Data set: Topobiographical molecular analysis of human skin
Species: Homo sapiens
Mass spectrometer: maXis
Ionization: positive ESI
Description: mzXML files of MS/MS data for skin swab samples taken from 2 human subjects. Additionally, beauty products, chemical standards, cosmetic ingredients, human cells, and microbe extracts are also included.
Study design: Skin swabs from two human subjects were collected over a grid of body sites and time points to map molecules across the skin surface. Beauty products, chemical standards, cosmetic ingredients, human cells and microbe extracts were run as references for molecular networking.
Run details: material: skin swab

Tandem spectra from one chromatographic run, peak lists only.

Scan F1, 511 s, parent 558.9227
111.0805 ... 27.3
115.1087 ... 75.3
165.0048 ... 28.6
173.1527 ... 57.1
177.0912 ... 26.0
212.1035 ... 28.6
231.1723 ... 26.0
231.1935 ... 27.3
233.1777 ... 26.0
241.2028 ... 31.2
280.1867 ... 29.9
289.1907 ... 29.9
309.2100 ... 27.3
338.7207 ... 26.0
405.3141 ... 29.9
546.9030 ... 27.3
550.3752 ... 87.0
550.8826 ... 94.7
551.3809 ... 28.6
553.9391 ... 72.7
554.4365 ... 26.0
555.3911 ... 100.0

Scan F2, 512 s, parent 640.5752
117.0918 ... 28.2
133.0858 ... 50.6
166.0870 ... 27.1
183.2154 ... 24.7
195.1281 ... 25.9
283.1724 ... 29.4
297.3039 ... 30.6
301.2040 ... 28.2
313.3019 ... 27.1
341.3382 ... 38.8
371.2317 ... 63.5
394.2653 ... 24.7
468.3703 ... 25.9
522.3342 ... 28.2
571.3097 ... 27.1
599.3064 ... 27.1
623.5076 ... 100.0
624.5110 ... 61.2
625.5014 ... 24.7
628.9895 ... 35.3
638.3080 ... 24.7
638.6094 ... 27.1

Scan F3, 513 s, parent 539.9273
115.1104 ... 38.5
117.0929 ... 27.8
173.1532 ... 100.0
174.1598 ... 16.1
175.1313 ... 14.3
193.1398 ... 16.7
231.1969 ... 27.8
233.1760 ... 42.7
243.1788 ... 12.8
244.1764 ... 11.9
269.7207 ... 48.1
270.2230 ... 13.4
272.1982 ... 19.7
289.2378 ... 26.6
290.2505 ... 16.4
298.7405 ... 35.5
299.2410 ... 26.0
309.2227 ... 12.8
327.7593 ... 16.7
349.2688 ... 11.3
357.2881 ... 14.6
385.8101 ... 14.0

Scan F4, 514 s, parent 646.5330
115.1103 ... 48.8
145.1179 ... 53.6
151.0695 ... 56.1
157.1232 ... 53.6
162.1545 ... 58.5
167.0338 ... 48.8
173.1189 ... 56.1
179.1159 ... 53.6
183.1186 ... 51.2
206.1381 ... 51.2
279.7120 ... 53.6
305.0359 ... 70.7
307.1507 ... 48.8
337.1041 ... 73.1
349.2519 ... 63.4
365.1415 ... 46.3
576.5205 ... 53.6
625.5195 ... 100.0
626.5267 ... 43.9
638.1525 ... 53.6
643.4741 ... 58.5
643.5497 ... 92.7

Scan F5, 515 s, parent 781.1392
101.0963 ... 65.6
115.1135 ... 56.2
142.0969 ... 81.2
173.1508 ... 59.4
175.1334 ... 56.2
249.2194 ... 59.4
271.1924 ... 68.8
328.2504 ... 78.1
337.1036 ... 100.0
337.8799 ... 84.4
350.2594 ... 62.5
354.1922 ... 65.6
365.1373 ... 93.8
407.3018 ... 68.8
446.3349 ... 75.0
455.3136 ... 59.4
490.6681 ... 81.2
614.2086 ... 59.4
630.4014 ... 68.8
642.6352 ... 62.5
704.7492 ... 78.1
772.0777 ... 59.4

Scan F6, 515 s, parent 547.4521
107.9680 ... 8.8
144.1185 ... 9.6
173.1563 ... 20.4
212.1818 ... 16.0
214.1511 ... 10.0
233.1840 ... 11.2
252.1956 ... 14.4
269.7211 ... 24.0
272.1939 ... 9.2
298.7408 ... 16.0
358.9337 ... 9.2
464.3131 ... 9.2
503.5673 ... 9.2
522.8615 ... 10.4
531.3744 ... 9.2
536.4322 ... 9.6
539.9127 ... 100.0
540.4145 ... 59.6
540.9174 ... 24.0
541.4165 ... 27.2
542.3911 ... 33.6
542.8983 ... 16.8

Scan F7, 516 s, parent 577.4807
115.1127 ... 11.5
117.0925 ... 14.0
173.1526 ... 27.7
231.1962 ... 13.6
232.2020 ... 14.5
233.1738 ... 11.5
269.7190 ... 14.0
298.7460 ... 11.1
299.2417 ... 17.9
299.7480 ... 13.6
318.2031 ... 11.1
327.7633 ... 17.0
389.2520 ... 12.3
445.2980 ... 12.8
463.3583 ... 11.5
495.7324 ... 11.5
568.9348 ... 100.0
569.4363 ... 78.3
569.9355 ... 34.0
571.4122 ... 40.0
571.9194 ... 17.9
574.4281 ... 21.7

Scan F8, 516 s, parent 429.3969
95.0846 ... 46.3
97.0614 ... 63.4
105.0707 ... 65.8
117.0746 ... 92.7
121.0991 ... 48.8
142.0803 ... 65.8
147.1150 ... 58.5
155.0664 ... 51.2
160.0902 ... 48.8
162.0963 ... 46.3
197.1356 ... 48.8
291.1111 ... 51.2
303.8147 ... 48.8
327.9731 ... 48.8
361.9571 ... 53.6
387.3246 ... 58.5
410.0571 ... 56.1
411.3571 ... 100.0
427.3006 ... 73.2

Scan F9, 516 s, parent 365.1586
149.0213 ... 67.6
232.0711 ... 61.8
243.1012 ... 100.0
249.2633 ... 64.7
285.1352 ... 64.7
325.1062 ... 55.9

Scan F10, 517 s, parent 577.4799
108.0857 ... 4.2
115.1117 ... 7.3
117.0905 ... 8.8
159.1399 ... 4.1
173.1521 ... 24.0
174.1542 ... 6.5
214.1569 ... 4.1
231.1951 ... 9.5
233.1755 ... 10.5
243.1776 ... 5.0
249.2016 ... 4.1
269.7184 ... 9.7
298.7360 ... 10.5
327.7577 ... 4.5
357.2735 ... 4.5
568.9350 ... 100.0
569.4361 ... 44.2
569.9374 ... 25.7
570.4371 ... 6.1
571.4128 ... 18.7
571.9104 ... 17.0

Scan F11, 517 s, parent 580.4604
115.1116 ... 14.1
117.0903 ... 9.3
173.1521 ... 37.6
174.1573 ... 6.5
231.1946 ... 10.8
233.1769 ... 7.0
269.7205 ... 19.0
289.2366 ... 9.4
291.2147 ... 7.9
298.7415 ... 9.8
330.2411 ... 8.0
568.9343 ... 34.1
569.4354 ... 58.2
569.9390 ... 31.2
570.4407 ... 11.4
571.4116 ... 32.6
571.9125 ... 22.7
572.4121 ... 11.2
577.4479 ... 73.8
577.9493 ... 100.0
578.4490 ... 49.3
578.9529 ... 12.9

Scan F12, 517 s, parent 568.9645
115.1110 ... 30.7
173.1524 ... 100.0
174.1548 ... 20.9
175.1321 ... 41.2
214.1578 ... 48.3
231.1929 ... 40.5
233.1772 ... 50.3
269.7140 ... 23.5
271.7165 ... 17.6
289.2310 ... 24.2
290.7312 ... 17.6
298.7419 ... 52.9
299.2462 ... 28.7
301.7286 ... 17.6
327.7618 ... 41.8
328.2676 ... 30.1
356.7778 ... 24.2
385.8234 ... 20.9
386.3078 ... 24.2
405.3229 ... 30.7
482.3754 ... 22.2
567.4279 ... 20.3

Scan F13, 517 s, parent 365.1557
176.1956 ... 60.6
189.0387 ... 63.6
243.0950 ... 100.0

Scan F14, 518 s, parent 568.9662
115.1118 ... 69.3
117.0925 ... 32.9
173.1526 ... 100.0
174.1583 ... 31.9
175.1313 ... 18.2
214.1552 ... 32.3
231.1948 ... 59.1
233.1756 ... 67.4
243.1730 ... 14.0
269.7188 ... 50.8
270.2213 ... 33.2
272.6972 ... 15.0
289.2348 ... 19.5
291.2158 ... 24.0
298.7393 ... 25.9
299.2431 ... 20.4
301.2197 ... 14.4
327.7610 ... 26.8
328.2665 ... 18.2
347.2827 ... 21.4
356.7815 ... 28.1
405.3236 ... 21.4

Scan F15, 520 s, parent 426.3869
107.0835 ... 80.0
132.1071 ... 100.0
259.9376 ... 96.0
309.2693 ... 88.0
361.1557 ... 80.0
362.2144 ... 76.0
384.1967 ... 84.0
409.2322 ... 76.0
410.4572 ... 60.0

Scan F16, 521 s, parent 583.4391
115.1109 ... 5.1
173.1533 ... 14.1
185.1334 ... 4.2
214.1553 ... 7.3
231.1951 ... 5.2
243.1761 ... 7.4
272.1971 ... 7.4
272.6985 ... 5.3
301.2190 ... 5.7
301.7181 ... 4.3
330.2382 ... 4.5
369.2625 ... 4.1
571.4123 ... 14.0
571.9132 ... 16.2
572.4144 ... 13.5
572.9140 ... 5.8
579.9261 ... 87.5
580.4270 ... 100.0
580.9283 ... 78.5
581.4300 ... 22.7
581.9305 ... 6.3

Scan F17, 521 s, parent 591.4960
115.1107 ... 24.0
173.1532 ... 36.1
250.1650 ... 15.3
250.9171 ... 13.1
251.1583 ... 12.6
338.7356 ... 14.7
365.1339 ... 14.7
533.9072 ... 15.8
568.9353 ... 20.8
569.4423 ... 22.4
571.9087 ... 14.2
574.4647 ... 14.2
579.9000 ... 35.5
582.9545 ... 58.5
583.4509 ... 48.6
583.9348 ... 19.1
584.4559 ... 17.5
587.9103 ... 43.7
588.4113 ... 100.0
588.9133 ... 74.9
589.4011 ... 36.1
589.8956 ... 19.1

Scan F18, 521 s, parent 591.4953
115.1112 ... 21.9
117.0927 ... 16.3
134.1165 ... 14.6
173.1522 ... 46.0
174.1526 ... 14.6
175.1312 ... 19.1
231.1934 ... 21.3
289.2370 ... 21.3
309.2041 ... 16.3
365.1492 ... 15.2
569.4315 ... 22.5
579.4030 ... 29.2
579.8965 ... 33.1
580.4042 ... 20.2
582.9448 ... 61.8
583.4507 ... 52.8
587.9122 ... 47.2
588.1865 ... 16.8
588.4127 ... 100.0
588.9135 ... 97.1
589.4005 ... 38.7
589.8813 ... 39.9

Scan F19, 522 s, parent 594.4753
116.1194 ... 5.6
157.1282 ... 6.6
173.1525 ... 8.3
227.2001 ... 11.2
243.0872 ... 6.6
301.2214 ... 7.6
486.8883 ... 5.9
569.4249 ... 14.9
569.9341 ... 7.3
572.4321 ... 6.1
582.9415 ... 7.8
583.4503 ... 7.8
583.9584 ... 8.3
584.4544 ... 6.1
590.8799 ... 9.5
590.9645 ... 8.1
591.3856 ... 17.8
591.4604 ... 72.1
591.9662 ... 100.0
592.4012 ... 8.3
592.4673 ... 54.5
592.9703 ... 14.7

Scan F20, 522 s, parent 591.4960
115.1129 ... 32.5
117.0907 ... 30.4
173.1527 ... 63.9
227.1997 ... 19.1
231.1970 ... 20.6
280.1860 ... 19.6
289.2364 ... 18.6
365.1327 ... 20.1
463.3697 ... 19.6
568.9345 ... 18.0
569.4335 ... 19.6
579.8977 ... 28.3
580.3986 ... 45.4
580.9048 ... 23.7
582.9484 ... 72.7
583.4514 ... 39.7
583.9604 ... 21.6
587.9114 ... 76.8
588.4143 ... 67.0
588.9102 ... 100.0
589.3961 ... 61.3
589.9039 ... 22.2

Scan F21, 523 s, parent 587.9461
115.1119 ... 44.8
117.0897 ... 51.7
173.1538 ... 58.6
212.1008 ... 28.7
233.1767 ... 39.1
253.2151 ... 35.6
275.2742 ... 26.4
280.1858 ... 51.7
295.2308 ... 32.2
302.2021 ... 27.6
338.2386 ... 32.2
481.2391 ... 32.2
571.4145 ... 27.6
579.3986 ... 64.3
579.8946 ... 60.9
580.4022 ... 43.7
580.9021 ... 50.6
581.0868 ... 27.6
582.9476 ... 100.0
584.4073 ... 31.0
585.4977 ... 28.7
586.0955 ... 31.0

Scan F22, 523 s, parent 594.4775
115.1168 ... 8.4
144.0684 ... 7.5
173.1523 ... 11.0
227.1997 ... 25.8
231.1920 ... 10.1
289.2393 ... 11.3
299.7463 ... 7.5
569.4337 ... 12.2
569.9374 ... 8.1
582.9572 ... 8.4
583.4509 ... 12.5
583.9507 ... 12.5
584.4509 ... 8.1
590.8887 ... 16.8
591.2158 ... 9.0
591.3887 ... 8.4
591.4618 ... 100.0
591.8958 ... 20.9
591.9641 ... 86.1
592.4025 ... 11.0
592.4701 ... 20.6
592.9611 ... 15.1

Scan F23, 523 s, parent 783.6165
115.1107 ... 8.3
117.0911 ... 11.0
173.1540 ... 17.5
175.1346 ... 7.2
231.1947 ... 13.6
233.1755 ... 5.8
235.1860 ... 5.1
255.2325 ... 4.9
259.1402 ... 4.8
269.7196 ... 5.8
273.2000 ... 6.2
365.1352 ... 9.0
429.2820 ... 5.3
576.4490 ... 4.9
582.4001 ... 6.2
582.9172 ... 8.7
771.8369 ... 4.9
773.5944 ... 9.5
780.5916 ... 100.0
781.0922 ... 77.7
781.5984 ... 49.3
782.0982 ... 26.1

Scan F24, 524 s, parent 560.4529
115.0759 ... 10.2
115.1120 ... 43.1
117.0902 ... 31.0
159.1365 ... 7.4
166.1269 ... 5.4
173.1533 ... 100.0
174.1558 ... 22.6
175.1328 ... 37.6
204.1513 ... 5.4
231.1951 ... 24.2
233.1760 ... 33.0
234.1779 ... 5.2
261.2121 ... 4.9
290.2415 ... 5.0
291.2140 ... 23.5
292.2222 ... 6.8
349.2587 ... 13.1
407.3015 ... 18.1
465.3419 ... 22.5
523.3939 ... 8.9
541.3969 ... 6.9
558.3980 ... 4.5

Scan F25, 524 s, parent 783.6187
115.1112 ... 11.6
117.0908 ... 7.2
173.1540 ... 21.5
175.1307 ... 10.2
231.1961 ... 7.6
233.1738 ... 8.7
309.2204 ... 4.3
365.1356 ... 6.8
369.2560 ... 7.0
773.0829 ... 5.4
780.5913 ... 83.6
780.6958 ... 7.2
781.0938 ... 100.0
781.5966 ... 44.1
781.8056 ... 4.0
782.0981 ... 18.9

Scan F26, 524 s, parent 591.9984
156.1403 ... 22.4
173.1540 ... 47.9
181.1519 ... 21.4
231.1895 ... 21.4
272.1855 ... 25.5
289.2316 ... 31.6
309.1069 ... 21.4
337.8727 ... 27.5
365.1432 ... 23.5
393.9813 ... 23.5
568.9235 ... 22.4
582.6807 ... 21.4
582.9498 ... 61.2
583.4476 ... 32.6
583.9587 ... 22.4
585.4531 ... 23.5
588.3957 ... 31.6
588.4138 ... 30.6
588.9136 ... 43.9
589.3745 ... 25.5
589.4185 ... 50.0
590.3922 ... 100.0

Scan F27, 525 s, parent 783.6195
115.0752 ... 5.2
115.1110 ... 11.5
117.0923 ... 5.7
173.1538 ... 16.4
175.1319 ... 7.0
231.1962 ... 5.4
233.1723 ... 6.0
365.1367 ... 4.0
366.1389 ... 4.0
772.0810 ... 6.5
780.5936 ... 100.0
781.0939 ... 98.1
781.5971 ... 64.2
782.0993 ... 28.9

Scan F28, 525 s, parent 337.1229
221.1628 ... 67.6
231.0516 ... 64.7
291.8919 ... 67.6
321.3140 ... 55.9
322.3225 ... 52.9
331.2145 ... 58.8
335.1255 ... 100.0

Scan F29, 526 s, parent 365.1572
103.0730 ... 57.1
151.0988 ... 100.0
198.1559 ... 68.5
243.1066 ... 57.1
244.1019 ... 62.8
347.3152 ... 65.7
363.1838 ... 88.6

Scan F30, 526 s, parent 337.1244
162.9099 ... 82.6
335.1156 ... 87.0
335.1483 ... 87.0
335.2212 ... 100.0

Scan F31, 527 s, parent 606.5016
115.1100 ... 27.5
173.1544 ... 38.1
231.1934 ... 17.4
233.1735 ... 17.0
241.1993 ... 22.5
243.1725 ... 11.0
269.7166 ... 21.6
289.2365 ... 17.0
301.2248 ... 11.5
327.7752 ... 11.5
335.2138 ... 11.5
352.9325 ... 11.5
385.8080 ... 11.9
397.3506 ... 11.5
405.3124 ... 14.2
467.3728 ... 14.2
597.9521 ... 100.0
598.4540 ... 67.4
598.9496 ... 36.2
599.4624 ... 11.5
600.4316 ... 17.4
600.9269 ... 23.4

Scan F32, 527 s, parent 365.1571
145.9598 ... 79.1
158.9677 ... 83.3
163.0733 ... 70.8
205.2057 ... 100.0
243.1043 ... 79.1

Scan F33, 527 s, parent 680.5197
117.0897 ... 10.0
184.8877 ... 16.6
224.1651 ... 10.4
251.0455 ... 28.6
291.2130 ... 12.0
327.0770 ... 43.6
328.0827 ... 22.4
337.1059 ... 33.6
338.1098 ... 13.7
365.1349 ... 40.7
383.1396 ... 85.5
384.1503 ... 22.0
427.3091 ... 10.0
439.2024 ... 31.5
440.2104 ... 14.5
495.2693 ... 17.8
551.3197 ... 14.5
607.3904 ... 22.4
621.4399 ... 10.0
663.4529 ... 100.0
664.4578 ... 50.2
665.4677 ... 14.5

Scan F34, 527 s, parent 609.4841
115.1134 ... 11.8
117.0919 ... 11.4
173.1535 ... 20.6
174.1564 ... 12.4
231.1955 ... 15.0
261.2118 ... 12.4
289.2332 ... 9.8
290.2367 ... 9.5
347.2855 ... 11.8
405.3164 ... 10.8
429.2800 ... 10.5
597.9521 ... 41.2
598.4567 ... 41.5
598.9567 ... 18.0
599.4608 ... 11.4
600.4294 ... 12.1
600.9225 ... 10.5
602.4435 ... 10.8
606.4650 ... 86.9
606.9710 ... 100.0
607.4712 ... 73.5
607.9721 ... 38.2

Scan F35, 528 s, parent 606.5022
101.0963 ... 9.6
115.1113 ... 37.6
117.0899 ... 14.4
173.1521 ... 36.7
214.1508 ... 10.6
231.1939 ... 21.2
232.1948 ... 11.3
233.1777 ... 10.1
234.1772 ... 8.9
250.1970 ... 8.7
269.7196 ... 17.6
283.2609 ... 10.4
298.7393 ... 25.4
327.7600 ... 10.6
356.7727 ... 8.9
589.5068 ... 17.6
597.9537 ... 100.0
598.4564 ... 91.3
598.9551 ... 41.2
600.4366 ... 22.6
600.9368 ... 20.0
601.4358 ... 11.1

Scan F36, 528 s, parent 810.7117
145.1217 ... 100.0
146.1250 ... 9.9
203.1601 ... 6.6
217.1805 ... 19.7
218.1833 ... 12.1
227.1288 ... 6.8
234.1229 ... 7.4
283.2696 ... 9.6
289.2363 ... 71.5
290.2413 ... 15.3
356.2474 ... 6.3
361.2967 ... 28.2
365.1439 ... 10.4
433.3513 ... 13.4
505.4011 ... 18.1
518.8638 ... 6.6
577.4724 ... 9.0
578.4662 ... 7.4
721.5731 ... 7.4
793.6423 ... 20.3
794.6435 ... 9.6
795.6506 ... 18.1

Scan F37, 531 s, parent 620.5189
115.1132 ... 18.6
117.0893 ... 17.2
151.1208 ... 16.5
173.1527 ... 26.9
174.1537 ... 17.2
216.9257 ... 15.9
233.1708 ... 26.2
301.2248 ... 18.6
388.2937 ... 15.9
405.2363 ... 15.9
608.9196 ... 53.8
609.4254 ... 18.6
611.9634 ... 17.2
612.0624 ... 16.5
612.4626 ... 16.5
616.9313 ... 64.1
617.4353 ... 100.0
617.6018 ... 17.2
617.8043 ... 17.9
617.9382 ... 66.9
618.4422 ... 33.1
618.8967 ... 17.9

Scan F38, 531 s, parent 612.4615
115.1109 ... 8.4
173.1543 ... 11.7
214.1552 ... 12.4
231.1957 ... 6.9
243.1765 ... 5.2
301.2185 ... 4.7
600.4338 ... 6.7
600.9323 ... 11.1
601.4332 ... 7.9
608.9467 ... 75.3
609.4489 ... 100.0
609.9506 ... 66.1
610.4515 ... 23.3
610.9522 ... 5.8

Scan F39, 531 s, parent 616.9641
116.1129 ... 33.3
173.1548 ... 47.6
174.1537 ... 60.3
203.0923 ... 34.9
210.0874 ... 38.1
233.0748 ... 47.6
249.0675 ... 38.1
280.1910 ... 38.1
327.7661 ... 34.9
335.2175 ... 33.3
365.1286 ... 44.4
385.2303 ... 33.3
506.5028 ... 33.3
593.7079 ... 38.1
598.4454 ... 36.5
608.4171 ... 57.2
608.9213 ... 34.9
613.4319 ... 100.0
613.9181 ... 58.7
613.9845 ... 36.5
614.4733 ... 60.3
615.4329 ... 41.3

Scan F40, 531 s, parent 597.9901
115.1117 ... 34.5
117.0910 ... 17.7
173.1535 ... 100.0
174.1560 ... 10.1
175.1323 ... 15.6
214.1560 ... 12.3
231.1966 ... 38.9
233.1752 ... 19.5
241.1997 ... 10.3
243.1744 ... 17.1
269.7189 ... 32.7
270.2220 ... 16.9
272.1967 ... 12.4
289.2362 ... 11.6
291.2172 ... 12.1
298.7393 ... 26.4
299.2421 ... 11.3
301.2196 ... 10.9
327.7635 ... 20.1
347.2789 ... 9.3
356.7803 ... 8.6
405.3180 ... 6.8

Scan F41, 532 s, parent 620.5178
115.1113 ... 25.9
157.1256 ... 15.7
169.0931 ... 15.0
173.1516 ... 31.3
228.2045 ... 15.7
231.1892 ... 21.1
241.8889 ... 15.0
278.2574 ... 16.3
344.3017 ... 16.3
370.8008 ... 22.5
430.0586 ... 15.7
587.9568 ... 17.0
605.5865 ... 15.7
608.9297 ... 21.1
609.4167 ... 25.9
611.9719 ... 57.8
612.4656 ... 31.3
616.9305 ... 78.9
617.4338 ... 74.2
617.9368 ... 100.0
618.4292 ... 63.3
618.9274 ... 31.3

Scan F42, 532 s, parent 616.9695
141.1149 ... 28.3
173.1538 ... 83.7
231.0968 ... 23.9
231.1910 ... 38.1
280.1839 ... 43.5
283.7329 ... 26.1
309.2059 ... 27.2
309.9863 ... 25.0
337.1030 ... 26.1
341.7755 ... 26.1
365.2856 ... 26.1
537.0677 ... 23.9
590.7562 ... 26.1
608.4166 ... 100.0
608.9206 ... 60.9
609.4199 ... 44.6
610.4252 ... 26.1
611.9709 ... 61.9
612.4655 ... 45.7
612.9246 ... 40.2
613.4317 ... 37.0
613.9392 ... 39.1

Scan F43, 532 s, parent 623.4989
115.0730 ... 5.7
115.1109 ... 6.3
117.0853 ... 8.4
167.1545 ... 6.3
173.1538 ... 13.4
306.1478 ... 9.3
328.7656 ... 5.9
366.1469 ... 7.7
367.2757 ... 8.1
405.3104 ... 6.3
598.4622 ... 8.4
600.4351 ... 5.9
611.9688 ... 6.8
612.4796 ... 13.6
619.9092 ... 12.7
620.4139 ... 17.4
620.4856 ... 96.4
620.9152 ... 15.4
620.9849 ... 100.0
621.4238 ... 7.7
621.4870 ... 72.4
621.9929 ... 16.5

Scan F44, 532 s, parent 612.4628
115.1112 ... 5.3
173.1534 ... 8.5
214.1549 ... 6.3
243.1753 ... 4.7
600.4335 ... 7.0
600.9361 ... 9.1
601.4360 ... 5.4
608.9463 ... 75.1
609.4492 ... 100.0
609.9500 ... 61.7
610.4507 ... 24.3
610.9525 ... 5.9

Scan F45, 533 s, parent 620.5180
117.0920 ... 29.4
173.1557 ... 40.1
231.1974 ... 14.7
233.1752 ... 26.9
261.1088 ... 18.3
310.0913 ... 13.2
312.7552 ... 17.3
514.7328 ... 14.7
597.9539 ... 15.7
598.4561 ... 18.8
608.4094 ... 19.8
608.9197 ... 16.2
609.9536 ... 13.7
611.9661 ... 30.4
612.4682 ... 29.4
613.4777 ... 18.8
616.9310 ... 44.6
617.4373 ... 87.8
617.9344 ... 100.0
618.4290 ... 36.0
618.5574 ... 14.2
618.9281 ... 29.4

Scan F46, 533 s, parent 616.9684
115.1120 ... 36.4
117.0925 ... 45.5
173.1534 ... 52.0
186.8907 ... 33.8
309.2061 ... 54.6
370.7970 ... 32.5
396.2810 ... 70.1
396.8353 ... 31.2
450.1440 ... 32.5
462.3059 ... 32.5
561.3399 ... 36.4
597.9427 ... 35.1
608.4214 ... 79.2
608.9183 ... 58.5
609.4123 ... 39.0
609.9291 ... 44.2
611.9774 ... 79.2
612.6129 ... 33.8
612.9336 ... 71.4
613.4246 ... 100.0
613.4859 ... 50.7
613.9315 ... 76.6

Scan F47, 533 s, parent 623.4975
111.1161 ... 5.4
115.1166 ... 14.0
141.1103 ... 5.6
173.1521 ... 14.2
231.1993 ... 7.6
292.7449 ... 5.8
328.2791 ... 5.4
597.9515 ... 13.0
598.4633 ... 12.2
611.9276 ... 5.4
611.9690 ... 10.4
612.4764 ... 24.8
612.9772 ... 7.0
619.9114 ... 13.0
620.4144 ... 25.0
620.4844 ... 84.6
620.9183 ... 6.8
620.9858 ... 100.0
621.4321 ... 7.0
621.4880 ... 43.2
621.9088 ... 5.4
621.9900 ... 15.4

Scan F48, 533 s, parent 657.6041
157.1033 ... 8.0
180.1392 ... 8.0
236.1536 ... 7.4
260.1943 ... 8.9
261.1194 ... 7.4
339.2900 ... 100.0
340.2921 ... 37.3
357.2946 ... 16.0
366.1377 ... 8.3
429.2225 ... 7.4
539.6008 ... 7.7
603.5320 ... 24.6
604.5464 ... 21.6
605.5411 ... 22.8
611.4193 ... 11.2
611.9222 ... 10.4
612.4329 ... 13.0
622.5450 ... 11.2
623.4477 ... 9.2
639.5717 ... 24.3
654.8598 ... 7.4
655.9796 ... 10.4

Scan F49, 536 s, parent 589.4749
115.1119 ... 44.4
117.0907 ... 31.1
157.1202 ... 9.6
173.1534 ... 100.0
174.1566 ... 17.7
175.1324 ... 29.6
203.1613 ... 7.2
231.1972 ... 49.6
232.1944 ... 16.8
233.1751 ... 47.7
234.1769 ... 9.0
289.2342 ... 11.4
291.2157 ... 36.1
292.2206 ... 10.5
320.7392 ... 10.7
347.2814 ... 8.7
349.2568 ... 22.9
407.3028 ... 11.7
408.3023 ... 7.8
465.3412 ... 13.7
541.3968 ... 9.4
586.9200 ... 12.3

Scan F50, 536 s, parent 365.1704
129.9883 ... 91.7
141.1105 ... 100.0
154.9675 ... 55.6
226.9540 ... 55.6
243.0968 ... 38.9
361.0804 ... 55.6

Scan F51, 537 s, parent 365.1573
113.1310 ... 86.4
157.0959 ... 90.9
192.9484 ... 95.5
192.9901 ... 90.9
232.9657 ... 100.0
243.0966 ... 90.9
300.8731 ... 95.5
347.3153 ... 86.4
363.2105 ... 90.9

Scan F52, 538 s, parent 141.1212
112.0867 ... 100.0
113.0913 ... 17.1
116.9724 ... 9.3
118.9667 ... 17.1
127.9787 ... 16.4
139.0515 ... 22.1

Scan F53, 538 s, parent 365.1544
129.9882 ... 88.0
136.9727 ... 100.0
138.9061 ... 76.0
244.1018 ... 80.0

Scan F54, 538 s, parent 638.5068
115.1121 ... 6.9
133.0984 ... 6.1
135.0829 ... 6.1
173.1519 ... 15.3
233.1738 ... 8.7
241.2030 ... 6.4
269.2610 ... 6.1
288.2249 ... 6.6
336.7772 ... 6.6
368.2710 ... 6.4
543.9597 ... 6.4
611.4319 ... 6.4
626.9766 ... 17.1
627.4770 ... 17.1
627.9766 ... 13.8
628.4641 ... 7.7
629.4496 ... 8.2
635.4887 ... 100.0
635.9931 ... 70.8
636.2103 ... 9.2
636.4958 ... 24.8
636.9910 ... 17.9

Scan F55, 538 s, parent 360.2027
105.0333 ... 35.0
106.0348 ... 5.9
107.9646 ... 5.4
163.0753 ... 100.0
163.9341 ... 5.4
164.0786 ... 14.3
215.9838 ... 5.9

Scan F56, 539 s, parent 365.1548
107.9700 ... 78.6
115.0740 ... 71.4
141.1150 ... 71.4
149.0237 ... 96.4
151.0963 ... 100.0
164.0740 ... 71.4
179.0865 ... 75.0
215.8698 ... 82.1
243.1006 ... 71.4
301.8495 ... 71.4
347.2889 ... 75.0

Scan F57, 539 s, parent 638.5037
115.1115 ... 10.2
117.0910 ... 5.6
173.1523 ... 13.9
174.1576 ... 7.5
175.1295 ... 5.8
214.1497 ... 7.7
231.1985 ... 13.7
233.1767 ... 10.7
269.7126 ... 9.8
298.7345 ... 4.9
485.3523 ... 4.9
511.3959 ... 7.0
611.4246 ... 5.1
626.9813 ... 11.7
627.4764 ... 25.2
629.4543 ... 5.6
629.9409 ... 5.5
635.4895 ... 72.5
635.9890 ... 100.0
636.4919 ... 58.2
636.5588 ... 6.6
636.9865 ... 18.3

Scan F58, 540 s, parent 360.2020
105.0336 ... 27.1
107.9664 ... 14.4
157.1031 ... 6.9
163.0755 ... 100.0
164.0766 ... 18.4
358.2521 ... 7.2

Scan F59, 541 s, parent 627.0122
115.1126 ... 29.2
117.0917 ... 17.6
159.1363 ... 20.6
173.1535 ... 100.0
174.1597 ... 22.2
175.1341 ... 31.6
231.1955 ... 35.5
233.1736 ... 53.1
241.2041 ... 15.6
243.1739 ... 15.6
269.7200 ... 28.2
270.2206 ... 17.6
272.1938 ... 22.2
289.2405 ... 14.9
291.2180 ... 17.3
298.7404 ... 58.4
327.7593 ... 33.5
330.2419 ... 18.3
356.7843 ... 17.9
414.8235 ... 14.9
624.5432 ... 20.6
624.7992 ... 17.9

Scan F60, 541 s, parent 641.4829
117.0933 ... 4.4
173.1526 ... 6.4
214.1535 ... 5.5
231.2001 ... 7.0
243.1735 ... 7.6
272.1983 ... 6.0
629.4528 ... 7.6
629.9526 ... 7.1
637.9675 ... 85.9
638.4686 ... 100.0
638.9702 ... 51.4
639.4697 ... 20.3
639.9710 ... 4.6
